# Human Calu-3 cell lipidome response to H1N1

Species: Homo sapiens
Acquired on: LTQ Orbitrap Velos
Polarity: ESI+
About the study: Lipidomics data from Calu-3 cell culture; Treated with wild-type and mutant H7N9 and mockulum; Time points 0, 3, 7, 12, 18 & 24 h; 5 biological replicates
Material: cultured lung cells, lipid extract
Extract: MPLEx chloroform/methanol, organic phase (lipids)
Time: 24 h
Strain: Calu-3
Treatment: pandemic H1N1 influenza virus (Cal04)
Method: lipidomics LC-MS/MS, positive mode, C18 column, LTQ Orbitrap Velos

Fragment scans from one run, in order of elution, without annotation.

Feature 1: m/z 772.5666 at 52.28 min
* 183.9744=999
* 184.9789=208
* 186.1056=113
* 713.4502=50
* 754.6376=32

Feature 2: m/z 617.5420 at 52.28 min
* 91.0531=66
* 93.0687=153
* 95.0844=999
* 97.1000=293
* 107.0842=149
* 109.0998=662
* 111.1154=137
* 121.0996=264
* 123.1153=335
* 133.0998=86
* 135.1151=189
* 137.1308=161
* 147.1148=99
* 149.1302=116
* 151.1461=88
* 161.1304=70
* 163.1461=62
* 175.1456=84
* 177.1612=54
* 267.2652=59
* 277.2490=106
* 617.5415=977

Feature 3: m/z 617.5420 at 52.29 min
* 133.0300=223
* 135.1484=262
* 137.1290=439
* 171.1370=376
* 177.2151=198
* 191.1261=434
* 215.2263=259
* 239.1921=258
* 249.2770=188
* 265.3116=947
* 267.2714=249
* 273.2238=361
* 277.2300=977
* 279.3102=364
* 327.3350=214
* 333.4037=808
* 349.4225=264
* 355.4281=193
* 525.6351=225
* 543.6465=999
* 559.7961=211
* 561.6680=380

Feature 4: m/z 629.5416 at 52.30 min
* 91.0530=107
* 93.0687=346
* 95.0844=670
* 97.1000=240
* 105.0685=91
* 107.0842=271
* 109.0998=480
* 111.1154=111
* 119.0840=130
* 121.0996=433
* 123.1153=273
* 131.0840=105
* 133.0995=93
* 135.1151=262
* 137.1306=119
* 149.1303=111
* 205.1919=103
* 267.2648=109
* 271.2384=91
* 341.3006=998
* 395.3102=91
* 629.5415=999

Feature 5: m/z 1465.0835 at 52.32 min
* 732.5847=999
* 733.5579=282
* 746.6150=149
* 747.5986=46
* 915.6260=70

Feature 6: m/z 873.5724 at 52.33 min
* 282.9288=198
* 297.0236=60
* 437.5232=82
* 512.5795=62
* 538.4205=61
* 548.8323=79
* 549.4948=291
* 587.4412=216
* 588.2372=136
* 589.8334=570
* 590.7370=84
* 591.6154=299
* 598.7922=202
* 613.6399=999
* 688.7778=277
* 690.6544=170
* 738.4423=119
* 777.3164=101
* 786.6061=219
* 832.9221=94
* 855.5667=734
* 857.0994=134

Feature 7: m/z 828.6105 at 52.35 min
* 184.1142=108
* 645.6602=92
* 768.6744=108
* 769.6118=999
* 772.5933=60

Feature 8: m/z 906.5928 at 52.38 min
* 286.9143=264
* 300.1570=311
* 313.3857=138
* 328.3455=691
* 378.3560=384
* 509.7678=359
* 625.3694=616
* 688.5497=816
* 740.8696=387
* 788.7346=951
* 848.7068=999
* 888.6062=368

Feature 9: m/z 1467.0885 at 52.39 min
* 732.5840=440
* 733.5945=999
* 734.5853=896
* 735.5856=336
* 746.6411=71
* 747.5964=132
* 748.5657=131
* 749.5800=55
* 916.6469=45
* 917.6421=57
* 1408.0436=55

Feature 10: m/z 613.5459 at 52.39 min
* 91.0531=999
* 93.0687=298
* 95.0842=580
* 97.0999=388
* 105.0683=462
* 107.0838=271
* 109.0995=287
* 119.0840=598
* 121.0994=222
* 131.0836=258
* 133.0999=409
* 171.1143=238
* 203.1760=432
* 255.2281=559
* 256.2307=570
* 269.2236=200
* 283.2598=456
* 284.2628=516
* 287.2311=399
* 501.2422=295
* 520.5048=280
* 521.5056=522

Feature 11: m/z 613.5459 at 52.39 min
* 169.0687=61
* 171.0929=134
* 183.2029=60
* 187.1454=57
* 201.1489=57
* 203.0934=223
* 213.1701=55
* 253.3160=76
* 255.2102=83
* 269.1822=999
* 271.2305=108
* 283.2327=138
* 284.2511=60
* 287.1478=224
* 291.3473=79
* 309.3507=219
* 327.3199=115
* 343.2945=53
* 381.3750=129
* 423.4237=99
* 449.4092=85
* 595.6043=57

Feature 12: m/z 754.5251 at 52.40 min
* 146.9797=999
* 184.0706=143
* 549.4799=421
* 571.4610=453
* 695.4521=81

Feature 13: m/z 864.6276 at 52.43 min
* 184.1563=63
* 399.2816=48
* 491.4364=41
* 506.6865=41
* 523.4993=75
* 540.5737=999
* 679.5779=174
* 681.3087=34
* 702.4310=184
* 703.0411=71
* 723.7689=75
* 805.5819=239
* 808.4417=84
* 828.6084=102
* 845.7711=70
* 846.7528=228

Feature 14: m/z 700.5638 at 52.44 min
* 146.9799=57
* 184.0705=200
* 252.2653=95
* 264.2646=999
* 282.2744=122
* 495.4729=31
* 520.4992=60
* 641.4418=54

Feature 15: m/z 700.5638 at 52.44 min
* 172.8957=49
* 182.0183=66
* 184.0299=130
* 328.0322=45
* 388.1967=36
* 495.5643=60
* 516.7328=92
* 640.9064=164
* 641.5480=999
* 669.5096=101
* 682.6442=453

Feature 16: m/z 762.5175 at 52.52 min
* 184.1471=498
* 185.1017=107
* 285.1774=98
* 417.4166=86
* 419.5080=53
* 497.5115=67
* 577.6976=110
* 582.6841=58
* 589.4291=48
* 664.7223=86
* 703.5507=386
* 706.5521=73
* 719.5189=999
* 728.3226=62
* 736.1095=42
* 744.5427=370
* 749.3768=68

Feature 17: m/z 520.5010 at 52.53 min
* 252.2650=135
* 264.2648=999
* 282.2750=181

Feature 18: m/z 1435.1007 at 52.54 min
* 702.6531=95
* 703.5988=587
* 717.7616=51
* 732.5582=801
* 733.5788=53
* 746.6374=68
* 915.6129=999

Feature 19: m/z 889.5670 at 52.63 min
* 283.0817=999
* 284.0848=259
* 326.8544=75
* 578.5435=273
* 605.5907=310
* 606.4447=404
* 628.7194=318
* 629.6805=985
* 707.9750=155
* 783.8315=226
* 791.8844=424
* 827.0012=201
* 830.9250=681
* 853.8193=442
* 861.6307=557

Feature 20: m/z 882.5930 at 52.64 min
* 184.0712=999
* 283.2064=137
* 296.0750=133
* 377.2626=134
* 504.9109=271
* 599.6052=124
* 697.6288=336
* 763.4575=269
* 766.8232=53
* 790.4938=97
* 795.9833=125
* 810.9656=61
* 818.6254=438
* 822.5762=883
* 823.5004=324
* 826.8253=76
* 831.1320=139
* 864.0216=161
* 864.6565=311

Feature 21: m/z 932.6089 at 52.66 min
* 286.9913=554
* 290.2088=496
* 341.3928=314
* 521.3770=400
* 590.7900=422
* 627.5820=999
* 633.5352=311
* 649.2026=502
* 672.7354=418
* 673.6102=417
* 691.0349=331
* 702.7797=363
* 732.4462=397
* 770.4358=467
* 795.5991=413
* 813.9303=349
* 815.4891=626
* 847.6885=425
* 874.1462=789
* 877.5085=992
* 913.7578=602
* 914.7539=905

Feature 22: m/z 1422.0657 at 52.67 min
* 689.5703=31
* 690.5733=999
* 704.5303=124
* 705.6226=56
* 706.5854=73
* 716.6819=148
* 717.6075=48
* 732.5780=639
* 746.5518=148
* 873.7494=31
* 899.6069=74
* 915.5836=85
* 1363.0306=65

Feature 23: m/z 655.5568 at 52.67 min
* 91.0531=777
* 93.0687=502
* 95.0843=999
* 97.0999=219
* 99.0791=91
* 105.0685=661
* 107.0841=280
* 109.0997=517
* 111.1153=97
* 117.0683=206
* 119.0839=663
* 121.0994=282
* 123.1152=204
* 131.0837=280
* 133.0993=414
* 135.1149=137
* 137.1306=66
* 145.0991=175
* 147.1146=219
* 159.1143=90
* 161.1302=107
* 203.1763=136

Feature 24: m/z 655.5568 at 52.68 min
* 145.0160=122
* 159.1127=86
* 171.1181=92
* 175.1648=78
* 185.1143=116
* 187.0866=79
* 201.0916=144
* 203.0966=207
* 215.1108=160
* 227.1043=84
* 229.1096=80
* 241.1058=85
* 267.2165=190
* 297.1706=252
* 315.1816=203
* 341.2444=823
* 353.3576=121
* 371.2376=999
* 387.2651=75
* 563.5246=78
* 581.5983=143
* 599.4732=76

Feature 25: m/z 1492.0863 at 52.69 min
* 732.6075=847
* 733.5870=506
* 734.6318=153
* 746.5991=108
* 747.6368=91
* 748.6375=45
* 758.5428=132
* 759.6985=259
* 760.6378=999
* 761.6076=259
* 773.5419=47
* 774.6375=172
* 786.5366=36
* 915.6952=41
* 916.7324=32
* 942.8622=32
* 943.7935=61
* 944.6895=34

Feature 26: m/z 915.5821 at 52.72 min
* 371.2075=77
* 655.6616=340
* 732.6742=999
* 733.4396=68
* 880.7893=37
* 897.1880=39

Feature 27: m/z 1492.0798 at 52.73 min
* 732.6038=999
* 733.5547=870
* 734.6624=229
* 746.6492=209
* 747.6749=103
* 757.6211=91
* 758.6254=851
* 759.6273=999
* 760.6320=605
* 772.6099=125
* 773.5839=154
* 774.6464=104
* 783.6647=31
* 784.8046=32
* 786.6819=40
* 916.6332=63
* 941.7405=42
* 942.7496=72
* 943.6930=52
* 969.7017=37
* 1432.1663=66
* 1433.1598=33

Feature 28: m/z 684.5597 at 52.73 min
* 252.2653=114
* 253.2686=125
* 254.2715=33
* 264.2650=964
* 265.2685=999
* 266.2717=314
* 282.2752=101
* 283.2787=116
* 284.2817=38
* 506.5135=46

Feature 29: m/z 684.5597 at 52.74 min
* 225.0049=88
* 256.2429=50
* 264.2321=701
* 265.3141=899
* 266.2959=146
* 307.3692=65
* 444.2355=105
* 491.5138=58
* 502.7039=79
* 503.5380=999
* 504.5822=326
* 506.4443=58
* 507.3330=140
* 520.7529=89
* 521.5930=558
* 560.5893=46
* 638.7802=269
* 665.9566=107

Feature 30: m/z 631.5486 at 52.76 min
* 93.0687=431
* 94.0720=179
* 95.0844=988
* 96.0878=275
* 97.1001=384
* 107.0841=349
* 108.0875=128
* 109.0998=531
* 110.1033=182
* 111.1153=196
* 119.0838=127
* 121.0995=568
* 122.1030=154
* 123.1153=319
* 131.0838=130
* 135.1149=281
* 137.1303=136
* 149.1301=143
* 341.3005=468
* 342.3038=938
* 343.3068=524
* 631.5494=999
